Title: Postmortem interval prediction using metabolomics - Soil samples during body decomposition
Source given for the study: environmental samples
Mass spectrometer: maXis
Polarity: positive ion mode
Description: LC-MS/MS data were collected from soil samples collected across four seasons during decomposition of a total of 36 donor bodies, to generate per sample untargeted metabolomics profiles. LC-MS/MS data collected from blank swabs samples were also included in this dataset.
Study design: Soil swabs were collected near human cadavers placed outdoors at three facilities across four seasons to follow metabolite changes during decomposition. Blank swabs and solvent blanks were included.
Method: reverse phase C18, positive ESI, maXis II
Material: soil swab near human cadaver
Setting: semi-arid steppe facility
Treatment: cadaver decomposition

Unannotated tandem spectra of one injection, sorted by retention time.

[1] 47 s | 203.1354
86.0965 9
97.9919 11
101.0340 9
108.0694 17
131.9873 8
132.1028 100
133.0967 10
139.0399 9
144.0668 5
144.0859 11
144.1001 8
145.8324 12
156.1313 11
157.0901 18
157.1360 12
157.8743 6
158.1241 11
172.0928 5
176.9742 11
185.0968 9
186.1198 9
186.1476 8

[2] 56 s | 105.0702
95.0403 14
103.0488 5
105.0705 100

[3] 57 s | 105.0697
103.0541 17
105.0711 100

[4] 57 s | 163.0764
105.0386 100
109.1393 15
145.0816 51

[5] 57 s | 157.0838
111.0783 19
116.0037 18
140.0622 22
157.0832 100

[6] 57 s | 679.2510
218.0117 2
243.1052 2
245.0504 1
328.1274 1
336.9785 1
337.1046 55
338.0570 3
338.1067 11
339.0519 1
344.1626 1
350.0263 1
363.1792 1
365.0015 2
365.0657 7
365.1331 100
365.1919 2
366.1307 19
367.1501 6
380.0600 1
432.0434 1
553.8066 1
642.1267 1

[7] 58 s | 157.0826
112.0621 17
121.0882 21
139.0988 14
157.0852 100

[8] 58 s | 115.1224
97.0623 19
115.1245 100

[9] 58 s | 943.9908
242.1386 11
276.0935 10
305.0651 11
397.1212 11
411.9296 15
460.4510 4
491.4677 4
563.0233 6
577.6200 5
578.0165 4
630.5970 5
644.0125 9
651.0288 15
668.8094 10
796.2267 9
798.0722 10
881.9713 8
905.9404 5
911.4782 9
911.8669 8
940.8170 13
943.9917 100

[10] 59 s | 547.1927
125.9856 3
149.0504 2
205.0155 4
232.1031 4
233.0743 24
234.0801 3
247.9091 2
275.0299 2
295.0474 2
321.8902 2
336.9662 4
337.0122 6
337.1003 100
338.0351 3
338.1014 21
338.2162 2
339.1188 8
387.0816 3
409.9690 2
425.1016 2
497.9215 2
508.9573 2

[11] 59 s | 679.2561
175.8625 2
211.0099 1
217.0370 2
253.0105 1
336.9910 2
337.0163 3
337.1062 51
338.0966 10
339.1291 2
340.1144 1
346.0747 1
365.1345 100
366.0774 2
366.1354 24
366.2160 2
367.0960 2
367.1417 8
469.0328 1
505.0355 1
557.1746 1
561.2093 1
615.1439 1

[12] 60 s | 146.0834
77.0039 15
100.0751 100
100.9917 30
101.0646 26
101.1167 24
117.0939 21
122.0223 36
127.0674 29
128.0712 42
131.0053 22
146.0871 30

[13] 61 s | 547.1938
149.0523 2
176.9356 3
196.0979 3
203.0636 2
230.0802 2
233.0766 17
233.1261 2
234.0804 2
251.0944 2
262.0986 2
264.0903 3
299.1256 4
301.0777 3
336.1446 3
337.1038 100
337.1774 3
338.1108 12
339.1112 4
345.9858 3
365.1237 3
510.1960 3
545.0841 4

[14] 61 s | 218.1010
148.0624 100
160.9959 13
172.1193 18
183.0957 18
183.1123 21
208.9758 21
216.1747 9

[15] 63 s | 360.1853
105.0285 14
115.1237 7
122.1029 5
129.0976 5
130.0936 8
156.1368 8
163.0748 100
164.0204 7
164.0789 9
181.0704 7
185.1649 5
189.0420 7
189.0832 7
195.0959 6
215.1378 10
233.0500 8
236.9725 10
260.2012 8
275.1157 12
338.8925 7
341.0980 6
343.1605 8

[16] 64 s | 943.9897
327.9764 7
365.1057 4
405.0214 2
477.0911 4
489.5722 7
663.1596 2
711.9546 5
731.0011 3
733.4626 2
744.9171 4
781.1908 4
805.8584 5
811.1467 4
901.7953 5
902.0305 5
921.7443 3
924.1011 3
928.9926 2
935.0910 3
941.1377 6
941.3677 7
943.9974 100

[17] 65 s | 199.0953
93.0677 20
145.0951 22
157.9954 22
158.9677 20
181.0470 14
181.0719 19
199.0937 100

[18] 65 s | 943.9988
178.9700 20
294.0995 88
365.1515 60
379.1390 57
398.9146 65
420.9676 34
421.7973 100
556.0129 72
590.9648 37
678.9404 52
686.0844 40
697.6556 52
740.0040 40
759.0642 57
874.8700 49
886.2994 57
930.2114 17
940.4146 60
941.0764 18

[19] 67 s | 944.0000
243.0409 6
294.0852 10
300.1672 11
337.0981 7
392.1333 8
424.4734 4
454.9263 8
457.9528 5
545.9169 6
555.9629 2
574.7964 3
628.9814 6
658.9167 5
699.1323 8
770.9947 3
787.8126 6
843.2598 6
886.0187 5
901.4450 3
907.1608 7
943.9880 100

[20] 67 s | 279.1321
116.0699 56
136.0733 100
166.0892 63
175.0756 22
182.0669 45
193.1471 31
235.0773 47
239.1961 41
264.0906 60
277.1368 52

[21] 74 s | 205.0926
106.0211 18
146.0617 18
159.1106 16
169.0342 11
171.0602 7
173.0274 13
188.0721 100
189.0329 12
189.0747 19
189.1361 5
189.7754 6

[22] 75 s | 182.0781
103.0772 9
105.0339 15
109.0854 8
109.1103 14
141.9497 6
159.9661 16
165.0917 6
179.9226 9
182.0779 100

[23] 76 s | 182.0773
95.0139 16
131.9884 16
159.9429 25
159.9717 68
165.0490 26
165.0999 10
182.0781 100

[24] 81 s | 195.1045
165.9751 100

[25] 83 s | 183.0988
97.9590 4
159.9405 4
159.9698 10
165.0918 3
171.9839 3
183.0963 100

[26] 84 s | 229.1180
116.0717 18
117.0125 10
118.0920 14
149.0517 24
149.0961 8
151.1535 15
154.0590 6
183.0854 20
183.1199 21
185.1619 15
211.0574 25
211.0796 16
211.1021 41
229.1178 100

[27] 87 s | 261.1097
105.0331 42
132.0997 71
143.0722 54
143.0895 92
173.0241 72
185.0510 58
209.1486 74
234.0683 70
243.1277 41
244.0621 50
244.1468 100

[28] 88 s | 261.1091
100.0728 64
142.0923 77
209.1557 65
214.1443 100
217.0736 74
221.8656 59
229.0681 92
242.2472 48
244.0328 27
246.1352 55
259.1883 68

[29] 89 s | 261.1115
103.0364 7
136.0736 4
143.1049 4
164.0367 4
185.1168 5
226.1247 7
239.0087 5
244.0965 8
244.1233 11
258.2430 4
261.1146 100

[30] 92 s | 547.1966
111.9645 2
233.0786 23
235.1236 3
261.1133 5
275.0990 2
281.0171 2
297.1331 2
316.9732 3
318.1885 2
336.9937 3
337.1008 100
337.9962 2
338.1104 26
339.0908 3
343.1550 2
366.0643 2
376.0471 3
425.1236 2
489.3759 2
539.3367 2
544.1700 3
544.7252 2
